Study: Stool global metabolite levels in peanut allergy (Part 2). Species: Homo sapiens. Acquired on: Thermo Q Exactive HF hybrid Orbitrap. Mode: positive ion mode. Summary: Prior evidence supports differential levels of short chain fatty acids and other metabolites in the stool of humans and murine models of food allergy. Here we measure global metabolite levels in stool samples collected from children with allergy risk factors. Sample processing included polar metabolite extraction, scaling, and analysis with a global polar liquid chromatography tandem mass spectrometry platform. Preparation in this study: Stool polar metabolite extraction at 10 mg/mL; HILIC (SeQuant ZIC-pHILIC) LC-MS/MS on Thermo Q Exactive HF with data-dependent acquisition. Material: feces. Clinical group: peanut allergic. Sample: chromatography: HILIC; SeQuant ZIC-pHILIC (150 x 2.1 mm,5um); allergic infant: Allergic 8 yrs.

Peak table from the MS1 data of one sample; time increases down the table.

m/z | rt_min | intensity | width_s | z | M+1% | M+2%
118.1779 | 9.21 | 1.1e5 | 17 | - | - | -
316.1376 | 9.25 | 6.1e5 | 15 | 1 | 23 | -
150.0590 | 9.25 | 5.4e5 | 10 | - | - | -
116.0477 | 9.25 | 5.4e5 | 6 | - | - | -
176.0921 | 9.25 | 5.1e5 | 26 | - | - | -
169.0975 | 9.25 | 3.5e5 | 9 | - | - | -
184.0611 | 9.25 | 3.2e5 | 19 | - | - | -
269.1481 | 9.25 | 2.3e5 | 12 | - | - | -
274.0903 | 9.25 | 2.2e5 | 10 | - | - | -
349.1961 | 9.25 | 1.6e5 | 9 | - | - | -
107.8681 | 9.25 | 1.5e5 | 15 | - | - | -
161.0926 | 9.25 | 1.3e5 | 14 | - | - | -
250.1388 | 9.25 | 1.3e5 | 7 | - | - | -
266.1219 | 9.25 | 1.2e5 | 7 | - | - | -
277.0905 | 9.25 | 1.2e5 | 12 | - | - | -
260.1120 | 9.25 | 1.1e5 | 21 | - | - | -
155.0428 | 9.25 | 1.1e5 | 9 | - | - | -
260.1954 | 9.27 | 5.7e5 | 15 | 1 | 10 | -
260.1979 | 9.27 | 5.0e5 | 24 | 1 | 12 | -
104.0713 | 9.27 | 4.7e5 | 7 | - | - | -
190.1081 | 9.27 | 3.9e5 | 24 | - | - | -
442.2726 | 9.27 | 3.6e5 | 17 | - | - | -
198.1973 | 9.27 | 3.2e5 | 26 | - | - | -
246.1085 | 9.27 | 2.8e5 | 33 | - | - | -
244.1279 | 9.27 | 2.6e5 | 14 | - | - | -
115.0509 | 9.27 | 2.4e5 | 9 | - | - | -
211.0721 | 9.27 | 2.2e5 | 9 | - | - | -
283.1247 | 9.27 | 2.0e5 | 12 | - | - | -
345.2226 | 9.27 | 2.0e5 | 12 | - | - | -
239.1376 | 9.27 | 1.9e5 | 15 | - | - | -
211.0704 | 9.27 | 1.7e5 | 12 | - | - | -
164.0744 | 9.27 | 1.7e5 | 6 | - | - | -
333.1647 | 9.27 | 1.5e5 | 22 | - | - | -
274.0935 | 9.27 | 1.2e5 | 13 | - | - | -
279.0993 | 9.27 | 1.2e5 | 10 | - | - | -
359.1907 | 9.29 | 4.7e5 | 15 | - | - | -
359.1938 | 9.29 | 3.6e5 | 15 | - | - | -
135.1021 | 9.29 | 3.4e5 | 45 | - | - | -
338.1621 | 9.29 | 2.8e5 | 24 | - | - | -
144.9825 | 9.29 | 2.6e5 | 36 | - | - | -
283.1276 | 9.29 | 2.4e5 | 12 | - | - | -
338.1655 | 9.29 | 2.2e5 | 23 | - | - | -
152.1285 | 9.29 | 2.0e5 | 10 | - | - | -
210.1130 | 9.29 | 1.9e5 | 7 | - | - | -
317.2196 | 9.29 | 1.8e5 | 8 | - | - | -
269.1509 | 9.29 | 1.4e5 | 18 | - | - | -
455.1852 | 9.29 | 1.4e5 | 15 | - | - | -
240.0967 | 9.29 | 1.2e5 | 22 | - | - | -
194.1016 | 9.31 | 6.7e5 | 27 | - | - | -
303.1199 | 9.31 | 1.8e5 | 9 | - | - | -
77.9378 | 9.31 | 1.3e5 | 31 | - | - | -
96.2178 | 9.31 | 1.1e5 | 26 | - | - | -
308.1341 | 9.33 | 2.3e5 | 8 | - | - | -
182.0932 | 9.33 | 1.7e5 | 4 | - | - | -
233.1117 | 9.33 | 1.5e5 | 7 | - | - | -
102.0555 | 9.33 | 1.5e5 | 6 | - | - | -
122.0602 | 9.36 | 2.1e5 | 22 | - | - | -
329.1695 | 9.36 | 2.0e5 | 14 | - | - | -
121.0814 | 9.39 | 6.6e5 | 19 | - | - | -
115.7975 | 9.39 | 4.3e5 | 10 | - | - | -
114.0919 | 9.39 | 3.0e5 | 8 | - | - | -
107.8731 | 9.39 | 1.7e5 | 26 | - | - | -
116.0855 | 9.41 | 5.6e5 | 17 | - | - | -
116.1170 | 9.41 | 5.2e5 | 7 | - | - | -
116.0560 | 9.41 | 3.9e5 | 20 | - | - | -
232.1360 | 9.41 | 3.3e5 | 13 | - | - | -
116.3455 | 9.41 | 3.1e5 | 19 | - | - | -
139.0183 | 9.41 | 2.9e5 | 17 | - | - | -
237.1487 | 9.41 | 2.6e5 | 13 | - | - | -
477.1690 | 9.41 | 2.6e5 | 13 | - | - | -
75.0763 | 9.41 | 2.5e5 | 16 | - | - | -
198.0898 | 9.41 | 2.3e5 | 13 | - | - | -
115.7754 | 9.44 | 5.4e5 | 15 | 3 | 25 | -
203.1399 | 9.44 | 5.0e5 | 31 | - | - | -
442.2725 | 9.44 | 4.9e5 | 22 | 1 | 39 | -
116.3677 | 9.44 | 4.9e5 | 13 | - | - | -
190.1265 | 9.44 | 4.1e5 | 15 | - | - | -
232.1167 | 9.44 | 2.6e5 | 8 | - | - | -
237.1464 | 9.44 | 2.4e5 | 13 | - | - | -
327.1597 | 9.44 | 2.2e5 | 21 | - | - | -
121.0879 | 9.44 | 2.0e5 | 13 | - | - | -
123.0408 | 9.44 | 1.8e5 | 34 | - | - | -
86.3598 | 9.44 | 1.5e5 | 12 | - | - | -
308.1320 | 9.44 | 1.4e5 | 22 | - | - | -
202.0717 | 9.47 | 4.6e5 | 16 | - | - | -
203.1381 | 9.47 | 3.6e5 | 25 | - | - | -
192.1074 | 9.47 | 3.4e5 | 6 | - | - | -
171.1129 | 9.47 | 2.2e5 | 12 | - | - | -
240.0943 | 9.47 | 2.0e5 | 17 | - | - | -
211.1043 | 9.47 | 1.9e5 | 21 | - | - | -
163.1334 | 9.47 | 1.1e5 | 25 | - | - | -
116.0263 | 9.50 | 6.1e5 | 18 | - | - | -
138.0550 | 9.50 | 4.0e5 | 12 | - | - | -
211.1064 | 9.50 | 4.0e5 | 12 | - | - | -
157.0977 | 9.50 | 3.8e5 | 22 | - | - | -
202.0702 | 9.50 | 3.8e5 | 15 | - | - | -
117.0510 | 9.50 | 3.3e5 | 19 | - | - | -
150.0588 | 9.50 | 2.9e5 | 16 | - | - | -
327.1565 | 9.50 | 2.6e5 | 26 | - | - | -
303.1197 | 9.50 | 2.0e5 | 7 | - | - | -
182.1255 | 9.52 | 5.5e5 | 8 | - | - | -
116.1162 | 9.52 | 5.3e5 | 12 | - | - | -
207.0985 | 9.52 | 4.0e5 | 24 | - | - | -
137.0795 | 9.52 | 3.6e5 | 10 | - | - | -
246.1098 | 9.52 | 2.3e5 | 7 | - | - | -
231.0988 | 9.52 | 2.3e5 | 18 | - | - | -
171.0957 | 9.52 | 1.6e5 | 10 | - | - | -
245.1373 | 9.52 | 1.6e5 | 12 | - | - | -
146.9806 | 9.52 | 1.3e5 | 24 | - | - | -
121.7798 | 9.52 | 1.3e5 | 22 | - | - | -
306.1362 | 9.55 | 6.7e5 | 18 | 1 | 23 | -
442.2681 | 9.55 | 5.2e5 | 33 | - | - | -
240.1240 | 9.55 | 3.0e5 | 16 | - | - | -
115.7975 | 9.55 | 2.7e5 | 10 | - | - | -
240.1220 | 9.55 | 2.6e5 | 13 | - | - | -
171.1497 | 9.55 | 1.8e5 | 8 | - | - | -
107.0493 | 9.55 | 1.5e5 | 8 | - | - | -
107.8746 | 9.55 | 1.4e5 | 21 | - | - | -
182.0361 | 9.58 | 6.8e5 | 19 | - | - | -
328.1179 | 9.58 | 6.5e5 | 16 | - | - | -
272.1116 | 9.58 | 6.0e5 | 16 | - | - | -
218.1032 | 9.58 | 4.5e5 | 21 | - | - | -
91.0549 | 9.58 | 4.1e5 | 17 | - | - | -
118.0779 | 9.58 | 4.0e5 | 8 | - | - | -
300.3378 | 9.58 | 3.9e5 | 15 | - | - | -
189.0866 | 9.58 | 3.6e5 | 11 | - | - | -
116.0579 | 9.58 | 3.3e5 | 9 | - | - | -
288.1905 | 9.58 | 2.7e5 | 11 | - | - | -
231.0965 | 9.58 | 2.4e5 | 14 | - | - | -
262.1635 | 9.58 | 2.2e5 | 14 | - | - | -
256.0826 | 9.58 | 2.2e5 | 17 | - | - | -
286.1272 | 9.58 | 2.0e5 | 14 | - | - | -
163.1162 | 9.58 | 2.0e5 | 6 | - | - | -
181.4984 | 9.58 | 1.7e5 | 19 | - | - | -
182.6671 | 9.58 | 1.6e5 | 11 | - | - | -
383.0420 | 9.58 | 1.6e5 | 8 | - | - | -
145.0976 | 9.58 | 1.6e5 | 6 | - | - | -
404.1723 | 9.58 | 1.5e5 | 22 | - | - | -
354.2840 | 9.58 | 1.4e5 | 13 | - | - | -
318.1292 | 9.58 | 1.4e5 | 8 | - | - | -
270.1054 | 9.58 | 1.3e5 | 10 | - | - | -
274.0904 | 9.61 | 4.5e5 | 20 | - | - | -
243.1328 | 9.61 | 4.4e5 | 17 | 1 | 10 | -
207.0967 | 9.61 | 3.2e5 | 21 | - | - | -
218.1379 | 9.61 | 1.9e5 | 14 | - | - | -
158.0819 | 9.61 | 1.5e5 | 30 | - | - | -
267.1193 | 9.61 | 1.3e5 | 13 | - | - | -
242.1018 | 9.61 | 1.2e5 | 13 | - | - | -
224.1007 | 9.61 | 1.1e5 | 14 | - | - | -
178.1080 | 9.63 | 6.7e5 | 12 | - | - | -
243.1351 | 9.63 | 5.1e5 | 14 | 1 | 8 | -
225.0862 | 9.63 | 4.5e5 | 17 | - | - | -
95.0500 | 9.63 | 2.1e5 | 14 | - | - | -
243.1075 | 9.63 | 1.9e5 | 14 | - | - | -
264.1452 | 9.63 | 1.9e5 | 22 | - | - | -
245.1398 | 9.63 | 1.7e5 | 8 | - | - | -
210.0767 | 9.63 | 1.7e5 | 6 | - | - | -
275.1252 | 9.63 | 1.6e5 | 16 | - | - | -
403.2292 | 9.63 | 1.5e5 | 12 | - | - | -
202.0822 | 9.63 | 1.4e5 | 6 | - | - | -
175.0581 | 9.63 | 1.1e5 | 9 | - | - | -
191.1055 | 9.63 | 1.1e5 | 8 | - | - | -
100.1127 | 9.63 | 1.0e5 | 24 | - | - | -
187.1082 | 9.66 | 6.7e5 | 7 | - | - | -
182.0375 | 9.66 | 6.2e5 | 10 | 1 | 7 | -
147.0445 | 9.66 | 5.1e5 | 16 | - | - | -
288.1175 | 9.66 | 4.5e5 | 17 | - | - | -
234.0963 | 9.66 | 3.2e5 | 17 | - | - | -
218.1395 | 9.66 | 2.6e5 | 19 | - | - | -
253.1100 | 9.66 | 2.4e5 | 11 | - | - | -
440.2522 | 9.66 | 2.3e5 | 32 | 1 | 37 | -
206.1019 | 9.66 | 2.3e5 | 16 | - | - | -
256.1361 | 9.66 | 2.0e5 | 16 | - | - | -
297.1438 | 9.66 | 1.7e5 | 18 | - | - | -
197.1287 | 9.66 | 1.6e5 | 7 | - | - | -
304.1494 | 9.66 | 1.6e5 | 25 | - | - | -
273.1174 | 9.66 | 1.2e5 | 6 | - | - | -
182.1700 | 9.66 | 1.2e5 | 14 | - | - | -
121.0651 | 9.66 | 1.2e5 | 16 | - | - | -
164.0673 | 9.66 | 1.2e5 | 11 | - | - | -
334.1592 | 9.66 | 1.1e5 | 13 | - | - | -
330.1662 | 9.66 | 1.1e5 | 11 | - | - | -
174.0853 | 9.66 | 1.1e5 | 13 | - | - | -
177.0875 | 9.68 | 5.9e5 | 19 | - | - | -
403.1731 | 9.68 | 5.8e5 | 19 | - | - | -
248.1230 | 9.68 | 4.3e5 | 17 | 1 | 9 | -
317.2198 | 9.68 | 4.2e5 | 28 | - | - | -
189.0878 | 9.68 | 4.1e5 | 14 | - | - | -
166.0584 | 9.68 | 3.2e5 | 16 | - | - | -
288.1205 | 9.68 | 3.2e5 | 19 | - | - | -
274.0932 | 9.68 | 3.0e5 | 16 | - | - | -
234.0984 | 9.68 | 2.9e5 | 22 | - | - | -
288.1932 | 9.68 | 2.3e5 | 16 | - | - | -
258.0959 | 9.68 | 2.2e5 | 11 | - | - | -
241.1171 | 9.68 | 2.1e5 | 10 | - | - | -
256.0911 | 9.68 | 1.7e5 | 12 | - | - | -
294.1825 | 9.68 | 1.7e5 | 17 | - | - | -
287.1223 | 9.68 | 1.6e5 | 13 | - | - | -
244.1304 | 9.68 | 1.6e5 | 19 | - | - | -
262.1664 | 9.68 | 1.4e5 | 10 | - | - | -
